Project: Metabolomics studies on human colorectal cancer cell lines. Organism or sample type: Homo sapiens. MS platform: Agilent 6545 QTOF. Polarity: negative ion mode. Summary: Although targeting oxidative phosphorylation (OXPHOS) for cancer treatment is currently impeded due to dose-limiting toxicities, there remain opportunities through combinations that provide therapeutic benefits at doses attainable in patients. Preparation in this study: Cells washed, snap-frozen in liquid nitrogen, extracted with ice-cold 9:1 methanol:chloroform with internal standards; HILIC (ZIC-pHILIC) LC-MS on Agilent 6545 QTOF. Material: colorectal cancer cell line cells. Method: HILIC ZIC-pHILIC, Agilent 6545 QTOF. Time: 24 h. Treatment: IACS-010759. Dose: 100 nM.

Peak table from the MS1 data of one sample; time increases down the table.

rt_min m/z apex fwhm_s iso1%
4.28 313.172 4.8e3 5 -
4.28 431.224 2.1e3 5 -
4.29 359.170 4.8e3 24 -
4.29 288.181 3.5e3 24 -
4.29 201.112 2.7e3 43 -
4.30 359.197 2.9e3 18 -
4.30 262.144 2.7e3 36 -
4.31 326.187 2.3e3 15 -
4.32 281.003 3.9e3 19 -
4.32 331.176 3.7e3 14 -
4.32 241.107 3.1e3 28 -
4.32 189.031 2.3e3 37 -
4.32 361.185 2.1e3 13 -
4.33 213.112 3.8e3 22 -
4.33 307.164 2.2e3 14 -
4.33 321.210 2.1e3 16 -
4.35 112.015 4.4e3 90 -
4.35 94.005 2.8e3 29 -
4.35 688.522 2.4e3 9 -
4.35 419.078 2.1e3 64 -
4.36 544.966 9.0e3 112 -
4.36 236.173 3.7e3 13 -
4.36 303.143 2.8e3 5 -
4.36 834.611 2.4e3 16 -
4.36 582.368 2.4e3 10 -
4.36 453.281 2.3e3 31 -
4.36 271.190 2.2e3 9 -
4.36 240.160 2.2e3 26 -
4.36 816.545 2.1e3 17 -
4.37 239.159 7.4e3 74 -
4.37 240.101 4.8e3 7 -
4.37 430.244 3.4e3 12 -
4.37 339.224 3.2e3 9 -
4.38 225.089 9.9e3 20 -
4.38 342.186 5.8e3 14 -
4.38 317.182 4.1e3 17 -
4.38 323.181 2.5e3 12 -
4.39 235.189 1.0e4 12 17
4.39 240.099 5.4e3 14 -
4.39 255.159 4.7e3 17 -
4.39 894.942 3.7e3 107 -
4.39 938.005 3.5e3 711 -
4.39 258.190 3.4e3 25 -
4.39 331.201 2.1e3 9 -
4.40 120.053 6.4e3 20 -
4.40 556.350 2.9e3 12 -
4.40 255.178 2.4e3 12 -
4.41 225.109 6.3e3 20 -
4.41 244.175 4.4e3 13 -
4.41 238.146 3.9e3 9 -
4.41 205.108 3.6e3 15 -
4.41 603.987 2.7e3 33 -
4.42 244.155 7.2e3 9 -
4.42 258.170 6.7e3 25 -
4.42 444.995 4.6e3 17 -
4.42 343.171 2.8e3 12 -
4.42 842.563 2.1e3 10 -
4.44 317.160 8.4e3 14 -
4.44 135.985 2.8e3 118 -
4.44 247.460 2.7e3 5 -
4.45 560.899 5.2e3 11 -
4.45 842.550 2.2e3 46 -
4.46 315.180 4.1e3 9 -
4.46 171.102 3.4e3 26 -
4.46 269.161 2.3e3 12 -
4.46 361.184 2.1e3 7 -
4.47 833.549 2.3e3 7 -
4.47 315.201 2.2e3 8 -
4.49 155.071 4.6e3 11 -
4.49 155.086 2.5e3 12 -
4.50 1030.350 2.9e3 7 -
4.50 175.113 2.7e3 12 -
4.51 494.994 4.4e3 13 -
4.51 87.009 3.6e3 60 -
4.51 274.166 3.5e3 9 -
4.51 416.228 3.2e3 7 -
4.51 295.002 2.9e3 14 -
4.51 435.106 2.8e3 12 -
4.51 434.098 2.2e3 45 -
4.51 219.123 2.1e3 8 -
4.53 189.113 9.3e3 7 -
4.53 129.055 9.0e3 7 -
4.53 227.092 6.1e3 17 -
4.53 197.171 5.7e3 5 -
4.53 129.070 5.0e3 7 -
4.53 257.174 4.7e3 4 -
4.53 115.076 3.1e3 5 -
4.53 167.107 2.9e3 45 -
4.53 351.176 2.7e3 9 -
4.53 594.990 2.7e3 5 -
4.53 345.187 2.5e3 3 -
4.53 307.162 2.3e3 9 -
4.53 171.139 2.3e3 5 -
4.53 1002.320 2.2e3 6 -
4.54 289.152 9.5e3 5 -
4.54 211.115 7.6e3 9 -
4.54 213.076 6.2e3 6 -
4.54 258.171 5.6e3 7 -
4.54 243.123 5.2e3 10 -
4.54 189.130 4.7e3 7 -
4.54 301.164 4.6e3 5 -
4.54 215.092 4.2e3 11 -
4.54 175.097 3.8e3 14 -
4.54 261.135 3.4e3 4 -
4.54 526.349 3.4e3 3 -
4.54 187.097 3.0e3 14 -
4.54 183.102 2.8e3 14 -
4.54 351.143 2.8e3 7 -
4.54 271.152 2.7e3 12 -
4.54 355.174 2.6e3 14 -
4.54 397.228 2.6e3 5 -
4.54 416.111 2.5e3 38 -
4.54 112.985 2.4e3 17 -
4.54 245.159 2.4e3 13 -
4.54 229.070 2.3e3 7 -
4.54 199.007 2.2e3 7 -
4.54 301.126 2.1e3 20 -
4.54 255.087 2.1e3 12 -
4.54 327.144 2.1e3 8 -
4.54 371.169 2.1e3 5 -
4.55 257.138 6.1e3 7 -
4.55 344.207 5.8e3 4 -
4.55 337.154 5.7e3 4 -
4.55 120.053 5.5e3 4 -
4.55 287.149 4.7e3 13 -
4.55 201.076 4.6e3 7 -
4.55 402.212 4.5e3 4 -
4.55 157.087 4.4e3 5 -
4.55 259.118 4.3e3 5 -
4.55 388.196 4.2e3 4 -
4.55 273.134 4.2e3 9 -
4.55 203.092 4.0e3 5 -
4.55 217.108 3.9e3 12 -
4.55 333.155 3.8e3 5 -
4.55 512.332 3.7e3 3 -
4.55 185.081 3.5e3 6 -
4.55 329.157 3.4e3 5 -
4.55 199.060 3.2e3 11 -
4.55 245.102 3.1e3 6 -
4.55 231.122 3.1e3 9 -
4.55 367.174 3.1e3 5 -
4.55 257.102 3.0e3 7 -
4.55 315.143 3.0e3 14 -
4.55 345.155 2.9e3 7 -
4.55 374.217 2.9e3 4 -
4.55 171.066 2.9e3 4 -
4.55 285.133 2.8e3 9 -
4.55 225.149 2.7e3 5 -
4.55 402.238 2.7e3 3 -
4.55 345.211 2.6e3 3 -
4.55 301.187 2.3e3 4 -
4.55 369.190 2.3e3 20 -
4.56 227.128 8.8e3 5 20
4.56 200.129 8.2e3 3 -
4.56 227.146 4.5e3 6 -
4.56 230.140 4.2e3 3 -
4.56 200.145 4.1e3 3 -
4.56 187.061 3.4e3 38 -
4.56 229.107 3.0e3 22 -
4.56 243.087 3.0e3 20 -
4.56 285.167 2.7e3 3 -
4.56 330.191 2.6e3 6 -
4.56 314.195 2.3e3 5 -
4.56 275.148 2.3e3 5 -
4.56 348.180 2.1e3 3 -
4.57 244.124 2.2e3 5 -
4.57 108.020 2.1e3 28 -
4.63 716.550 5.1e3 5 -
4.63 724.517 2.1e3 7 -
4.66 247.458 2.9e3 9 -
4.67 904.552 3.2e3 47 -
4.70 244.155 2.2e3 14 -
4.71 544.990 2.9e3 7 -
4.72 313.164 2.2e3 7 -
4.73 311.188 2.6e3 6 -
4.74 120.053 6.6e3 12 -
4.75 494.994 3.0e3 5 -
4.76 236.111 3.6e3 10 -
4.76 169.098 3.2e3 74 -
4.77 435.106 3.0e3 12 -
4.79 154.037 2.6e3 86 -
4.82 242.147 2.2e3 8 -
4.84 122.898 6.0e3 75 -
4.84 122.912 3.0e3 66 -
4.85 765.560 2.3e3 28 -
4.89 746.510 4.7e3 21 -
4.89 746.545 2.7e3 26 60
4.90 92.025 2.4e3 60 -
4.90 416.111 2.3e3 14 -
4.93 247.458 3.5e3 7 -
4.93 236.094 3.2e3 7 -
4.93 835.562 2.2e3 5 -
4.98 418.098 3.8e3 15 -
4.99 117.910 2.2e3 34 -
5.00 247.463 3.5e3 9 -
5.00 189.033 2.7e3 45 -
5.01 211.115 2.5e3 34 -
5.02 297.191 4.2e3 11 -
5.03 144.045 2.9e3 76 -
5.04 560.900 6.3e3 32 -
